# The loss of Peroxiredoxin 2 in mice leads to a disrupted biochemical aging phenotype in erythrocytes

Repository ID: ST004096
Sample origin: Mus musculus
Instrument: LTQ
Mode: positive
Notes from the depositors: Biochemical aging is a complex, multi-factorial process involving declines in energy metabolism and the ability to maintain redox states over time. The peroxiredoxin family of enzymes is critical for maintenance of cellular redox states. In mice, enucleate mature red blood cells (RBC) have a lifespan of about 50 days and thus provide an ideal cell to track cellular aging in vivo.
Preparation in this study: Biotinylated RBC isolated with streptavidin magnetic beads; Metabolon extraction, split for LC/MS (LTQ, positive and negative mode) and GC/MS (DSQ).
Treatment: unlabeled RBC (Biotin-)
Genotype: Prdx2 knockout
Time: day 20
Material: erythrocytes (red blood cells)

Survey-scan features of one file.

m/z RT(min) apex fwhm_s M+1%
255.0 4.18 3.7e4 3 -
406.5 4.18 2.6e4 2 -
610.6 4.18 1.1e4 2 33
253.2 4.19 3.2e4 2 -
404.7 4.19 3.2e4 2 -
226.1 4.19 2.9e4 4 -
331.1 4.19 2.6e4 4 -
605.4 4.19 2.1e4 2 -
412.8 4.19 1.7e4 5 -
277.1 4.19 1.3e4 2 -
805.5 4.19 1.3e4 2 -
643.8 4.19 1.2e4 2 28
811.2 4.20 5.9e4 2 -
194.2 4.20 5.1e4 14 -
104.2 4.20 4.6e4 3 -
315.1 4.20 4.3e4 2 -
233.1 4.20 4.2e4 2 -
245.1 4.20 3.7e4 3 -
390.2 4.20 2.1e4 2 -
825.3 4.20 1.9e4 3 -
375.4 4.20 1.9e4 2 -
828.3 4.20 1.9e4 3 -
327.2 4.20 1.6e4 8 -
336.6 4.20 1.5e4 6 -
373.3 4.20 1.4e4 2 -
454.9 4.20 1.4e4 3 49
431.3 4.20 1.3e4 2 -
643.5 4.20 1.3e4 2 26
389.4 4.20 1.2e4 4 -
433.3 4.20 1.2e4 4 -
349.2 4.20 1.1e4 2 -
410.9 4.20 5.3e4 3 -
328.2 4.20 1.4e4 8 -
307.1 4.20 1.3e4 4 -
310.8 4.20 1.1e4 3 -
298.0 4.21 2.8e4 3 -
242.1 4.21 2.6e4 3 -
392.1 4.21 1.6e4 4 -
333.1 4.21 1.5e4 3 -
407.4 4.21 1.3e4 8 -
249.2 4.22 1.7e4 3 -
175.0 4.22 5.8e4 93 -
329.2 4.22 2.5e4 4 -
399.3 4.22 1.2e4 6 -
591.0 4.23 8.8e4 1 -
671.5 4.23 6.1e4 2 48
592.8 4.23 3.7e4 3 42
373.0 4.23 1.8e4 2 -
450.1 4.23 1.3e4 2 -
374.0 4.23 1.2e4 2 -
494.5 4.23 1.1e4 3 -
592.3 4.24 2.9e4 4 -
670.4 4.24 2.5e4 2 -
668.0 4.24 1.3e4 2 -
668.9 4.24 1.3e4 2 -
464.4 4.24 1.4e4 1 -
339.2 4.24 1.1e4 2 -
408.5 4.26 1.5e4 2 -
377.1 4.26 1.4e4 4 -
810.8 4.26 7.1e4 3 -
229.1 4.26 4.9e4 2 -
157.2 4.26 4.5e4 85 -
355.1 4.26 3.3e4 3 -
826.7 4.26 3.0e4 2 -
433.3 4.26 2.1e4 3 -
359.3 4.26 2.0e4 4 -
305.2 4.26 1.8e4 3 -
356.1 4.26 1.7e4 3 -
805.5 4.26 1.5e4 7 -
263.1 4.26 1.1e4 2 -
275.2 4.27 1.2e4 2 -
688.3 4.27 1.1e4 2 67
390.2 4.28 2.2e4 5 -
946.5 4.28 1.5e4 4 -
369.1 4.28 1.1e4 6 -
410.4 4.29 3.0e4 13 -
294.1 4.29 1.9e4 6 -
494.0 4.29 1.5e4 2 -
276.1 4.29 1.4e4 3 -
372.2 4.29 1.2e4 7 -
521.0 4.29 1.1e4 2 49
373.4 4.29 1.1e4 5 -
408.8 4.30 2.0e4 2 -
315.2 4.30 3.2e4 2 -
316.1 4.30 1.6e4 4 -
498.5 4.30 1.2e4 2 47
804.7 4.30 1.1e4 8 -
302.2 4.31 7.9e4 2 27
329.9 4.31 3.4e4 5 -
392.2 4.31 1.7e4 10 -
508.5 4.31 1.5e4 3 -
311.3 4.31 1.4e4 4 -
147.2 4.32 4.4e4 94 -
448.2 4.32 2.5e4 7 38
508.2 4.32 1.4e4 4 -
425.4 4.33 1.7e4 4 -
427.2 4.33 1.4e4 4 -
122.2 4.33 1.3e4 4 -
423.2 4.33 1.2e4 3 -
523.1 4.34 2.3e4 2 -
524.0 4.34 1.3e4 3 -
445.1 4.34 1.2e4 3 -
528.8 4.34 1.2e4 3 -
409.3 4.35 2.5e4 9 -
314.2 4.35 6.0e4 2 -
312.2 4.35 1.4e4 13 -
537.7 4.36 2.0e4 2 20
361.9 4.36 2.0e4 2 -
542.4 4.36 1.2e4 2 -
117.2 4.37 2.3e4 17 -
142.2 4.37 1.1e4 9 -
811.1 4.40 4.3e4 8 -
413.2 4.40 1.6e4 10 -
567.2 4.40 1.5e4 2 -
420.1 4.40 1.1e4 3 -
329.3 4.41 2.8e4 18 -
412.6 4.41 2.0e4 9 -
571.9 4.41 1.3e4 3 43
583.5 4.41 1.2e4 2 -
382.1 4.42 4.4e4 4 -
581.7 4.42 1.4e4 3 -
618.2 4.42 1.3e4 2 57
317.2 4.42 1.3e4 5 -
316.0 4.42 1.2e4 4 -
399.2 4.42 1.1e4 2 -
382.2 4.42 4.7e4 3 40
387.2 4.42 3.5e4 2 -
338.1 4.42 2.8e4 4 -
343.2 4.42 1.9e4 6 -
411.4 4.43 6.5e4 23 -
273.1 4.43 3.9e4 2 -
281.1 4.43 2.2e4 2 -
407.5 4.43 1.6e4 4 -
375.3 4.43 1.6e4 3 -
813.2 4.43 1.6e4 2 -
495.9 4.43 1.6e4 3 -
447.2 4.43 1.4e4 2 -
465.2 4.45 1.3e4 2 -
426.1 4.46 6.2e4 5 38
431.3 4.46 2.7e4 3 -
503.7 4.46 2.6e4 2 -
626.1 4.46 1.5e4 4 -
455.0 4.46 1.4e4 9 -
432.3 4.46 1.3e4 4 -
456.2 4.46 1.1e4 6 -
347.2 4.47 2.9e4 2 -
348.2 4.47 1.9e4 3 38
315.2 4.47 1.9e4 5 -
346.3 4.47 1.5e4 5 -
810.3 4.49 2.0e4 5 -
453.2 4.49 1.5e4 6 -
220.0 4.49 5.2e4 3 -
192.1 4.49 3.5e4 6 -
225.1 4.49 2.4e4 7 -
221.1 4.49 2.2e4 12 -
470.2 4.50 3.1e4 2 27
475.3 4.50 1.6e4 2 -
428.2 4.50 1.1e4 6 -
230.1 4.51 2.9e4 3 -
144.2 4.51 1.4e4 38 -
403.4 4.51 1.1e4 3 -
476.4 4.51 1.1e4 6 -
504.1 4.51 3.3e4 2 -
670.0 4.51 1.7e4 1 -
507.0 4.51 1.4e4 2 -
524.1 4.51 1.2e4 1 -
122.2 4.52 1.4e4 3 -
273.3 4.53 1.6e4 4 -
384.2 4.53 1.3e4 7 -
596.1 4.53 1.1e4 5 34
522.4 4.53 1.1e4 5 -
399.2 4.53 4.8e4 2 40
409.0 4.53 2.6e4 12 -
377.0 4.53 2.3e4 2 -
290.1 4.53 2.0e4 3 -
291.1 4.53 2.0e4 2 -
312.1 4.53 1.6e4 4 -
505.2 4.53 1.3e4 2 -
461.1 4.53 1.1e4 2 -
187.0 4.54 5.7e4 10 -
410.9 4.54 5.4e4 5 -
214.1 4.54 4.0e4 3 -
292.1 4.54 1.8e4 4 -
699.0 4.54 1.4e4 2 -
310.1 4.54 1.2e4 5 -
236.0 4.55 4.5e4 3 -
540.5 4.55 1.2e4 3 -
541.2 4.56 1.1e4 2 53
346.0 4.56 1.1e4 6 -
233.2 4.56 4.4e4 3 -
327.1 4.56 1.8e4 14 -
385.3 4.56 1.2e4 14 -
524.2 4.56 1.1e4 3 -
232.0 4.57 4.1e4 17 -
409.9 4.57 2.9e4 5 -
551.2 4.57 1.8e4 2 -
210.1 4.58 7.1e4 3 -
433.2 4.58 1.4e4 3 -
208.1 4.58 4.5e4 19 -
309.2 4.58 1.9e4 2 -
557.4 4.58 1.2e4 2 -
625.0 4.58 1.1e4 2 -
391.1 4.59 6.4e4 3 26
372.3 4.59 2.4e4 2 -
563.4 4.59 1.1e4 2 -
388.1 4.60 5.2e4 2 -
536.2 4.60 3.3e4 2 -
373.2 4.60 2.9e4 3 -
374.1 4.60 1.7e4 4 -
371.3 4.60 1.4e4 3 -
572.9 4.60 1.3e4 2 -
466.1 4.60 1.3e4 3 -
574.1 4.60 1.2e4 2 60
570.0 4.60 1.1e4 3 -
584.1 4.60 2.2e4 2 37
567.1 4.60 2.0e4 2 32
537.3 4.60 1.9e4 2 -
328.2 4.60 1.5e4 6 -
387.2 4.60 1.4e4 4 -
284.2 4.61 4.3e4 2 -
306.1 4.61 1.7e4 4 -
595.1 4.62 3.0e4 2 40
596.5 4.62 1.6e4 3 44
340.2 4.62 1.3e4 6 -
289.2 4.62 1.1e4 2 -
598.3 4.62 1.1e4 3 -
337.2 4.62 6.0e4 2 -
345.1 4.62 1.9e4 3 -
346.2 4.62 1.9e4 3 -
312.2 4.62 1.7e4 5 -
360.2 4.62 1.5e4 5 -
403.2 4.62 1.4e4 5 -
428.2 4.62 1.2e4 2 -
358.1 4.62 1.1e4 6 -
270.2 4.63 3.6e4 3 -
335.2 4.63 3.2e4 2 -
606.0 4.63 2.4e4 2 57
300.2 4.63 2.3e4 4 -
412.9 4.63 2.1e4 5 -
322.2 4.63 1.8e4 4 -
398.2 4.63 1.7e4 2 -
644.8 4.63 1.7e4 2 -
453.2 4.63 1.6e4 4 -
422.0 4.63 1.4e4 2 -
618.2 4.63 1.3e4 4 -
320.0 4.63 1.3e4 5 -
422.9 4.63 1.2e4 2 -
415.7 4.63 1.1e4 3 -
313.2 4.64 4.3e4 4 -
440.1 4.64 3.3e4 3 -
323.3 4.64 2.4e4 7 -
286.1 4.64 2.0e4 13 -
593.1 4.64 1.3e4 2 -
261.1 4.64 3.9e4 4 -
267.3 4.64 2.9e4 4 -
628.0 4.64 2.8e4 2 56
264.1 4.64 1.7e4 7 -
265.1 4.64 1.5e4 5 -
623.6 4.64 1.4e4 2 -
613.2 4.64 1.1e4 2 -
498.5 4.64 1.1e4 1 -
368.2 4.65 1.7e4 2 -
407.4 4.65 1.6e4 13 -
352.2 4.65 1.3e4 4 -
805.4 4.65 1.2e4 5 74
404.1 4.65 1.2e4 4 -
624.6 4.65 1.2e4 2 -
357.1 4.65 1.1e4 4 -
174.2 4.66 6.0e4 12 -
177.0 4.66 4.5e4 77 -
638.9 4.66 4.0e4 2 34
413.2 4.66 1.6e4 2 -
154.2 4.66 1.5e4 15 -
512.2 4.66 1.1e4 2 -
811.0 4.66 8.4e4 3 -
523.8 4.66 4.0e4 2 -
810.0 4.66 2.8e4 4 -
484.2 4.66 2.0e4 2 -
515.6 4.66 1.6e4 3 -
375.3 4.66 1.5e4 3 -
434.3 4.66 1.4e4 5 -
432.3 4.66 1.3e4 3 -
349.2 4.66 1.2e4 3 -
496.1 4.66 1.1e4 2 -
447.3 4.66 1.1e4 3 -
489.4 4.66 1.1e4 2 -
524.8 4.67 2.7e4 2 -
651.2 4.67 2.0e4 1 65
641.4 4.67 1.4e4 3 -
637.3 4.67 1.1e4 4 -
533.4 4.68 3.2e4 3 54
810.6 4.68 2.8e4 5 -
263.1 4.68 1.7e4 3 -
662.1 4.68 1.7e4 2 -
532.4 4.68 1.4e4 2 -
663.3 4.68 1.2e4 3 58
245.1 4.68 6.0e4 4 -
241.1 4.68 5.3e4 3 -
667.9 4.68 1.5e4 2 47
342.3 4.68 1.4e4 4 -
541.4 4.69 4.8e4 2 -
551.3 4.69 4.3e4 2 28
281.9 4.69 4.3e4 2 -
683.1 4.69 3.9e4 2 39
678.9 4.69 2.7e4 2 38
339.2 4.69 1.5e4 3 -
536.3 4.69 1.5e4 2 -
413.0 4.69 1.4e4 2 -
540.1 4.69 1.2e4 5 -
547.1 4.69 1.1e4 4 -
559.2 4.70 4.7e4 3 -
550.1 4.70 4.4e4 3 -
674.5 4.70 2.3e4 2 -
689.5 4.70 2.0e4 2 -
693.7 4.70 1.7e4 2 -
405.0 4.70 1.6e4 3 -
400.3 4.70 1.2e4 3 -
242.1 4.70 2.4e4 16 -
695.2 4.70 1.8e4 1 -
685.9 4.70 1.4e4 3 -
686.3 4.70 1.1e4 3 -
705.1 4.71 6.5e4 2 29
716.3 4.71 5.1e4 2 34
128.3 4.71 2.2e4 17 -
565.2 4.71 1.6e4 2 -
126.1 4.71 1.5e4 3 -
697.8 4.71 1.4e4 2 -
564.2 4.71 1.3e4 3 -
344.2 4.71 1.3e4 4 -
113.2 4.71 1.1e4 12 -
381.6 4.71 1.1e4 5 -
577.5 4.72 6.7e4 2 -
578.5 4.72 5.5e4 3 50
453.4 4.72 2.2e4 5 -
570.7 4.72 1.8e4 2 -
707.5 4.72 1.7e4 2 -
416.3 4.72 1.5e4 3 -
461.3 4.72 1.4e4 3 -
548.2 4.73 7.1e4 4 -
440.1 4.73 6.5e4 3 46
445.3 4.73 4.1e4 4 34
728.4 4.73 3.4e4 4 38
583.8 4.73 3.1e4 3 -
409.3 4.73 3.0e4 12 -
718.6 4.73 2.2e4 3 -
574.8 4.73 1.6e4 2 -
572.1 4.73 1.3e4 2 -
586.3 4.73 8.3e4 2 43
727.1 4.73 5.9e4 2 -
410.3 4.73 4.0e4 24 -
722.7 4.73 3.4e4 2 23
584.1 4.73 2.3e4 3 -
439.5 4.73 2.0e4 4 -
725.2 4.73 1.7e4 3 -
423.0 4.73 1.6e4 4 41
250.1 4.73 1.5e4 6 -
504.1 4.73 1.5e4 3 -
714.3 4.73 1.2e4 3 -
749.1 4.74 8.6e4 2 49
590.5 4.74 4.2e4 3 -
740.2 4.74 3.2e4 3 -
734.1 4.74 1.4e4 2 -
736.4 4.74 1.4e4 2 -
760.2 4.75 9.0e4 2 29
608.4 4.75 7.6e4 2 -
604.9 4.75 7.1e4 2 -
489.3 4.75 5.8e4 2 33
744.7 4.75 2.8e4 1 -
747.2 4.75 2.4e4 1 -
412.7 4.75 2.3e4 4 -
466.8 4.75 1.4e4 3 -
386.3 4.75 1.2e4 8 -
617.2 4.75 7.2e4 2 47
766.8 4.75 5.0e4 1 -
755.7 4.75 4.5e4 1 -
598.1 4.75 3.7e4 2 46
592.6 4.75 2.9e4 4 -
367.4 4.75 1.2e4 3 -
495.5 4.75 1.2e4 2 -
310.2 4.75 1.1e4 9 -
467.9 4.75 1.1e4 3 -
528.3 4.76 8.3e4 3 51
771.2 4.76 7.7e4 2 56
626.8 4.76 7.1e4 2 -
534.5 4.76 5.4e4 1 -
619.1 4.76 4.9e4 2 -
632.4 4.76 4.0e4 3 -
521.2 4.76 2.3e4 3 -
520.2 4.76 2.2e4 3 -
769.2 4.76 1.8e4 2 -
522.2 4.76 1.7e4 3 -
764.7 4.76 1.4e4 2 48
375.1 4.76 1.3e4 4 -
508.7 4.76 1.2e4 3 -
626.0 4.77 8.9e4 2 -
394.4 4.77 7.7e4 5 -
533.4 4.77 7.2e4 2 -
527.5 4.77 5.9e4 2 -
624.6 4.77 5.8e4 2 -
784.3 4.77 5.1e4 2 14
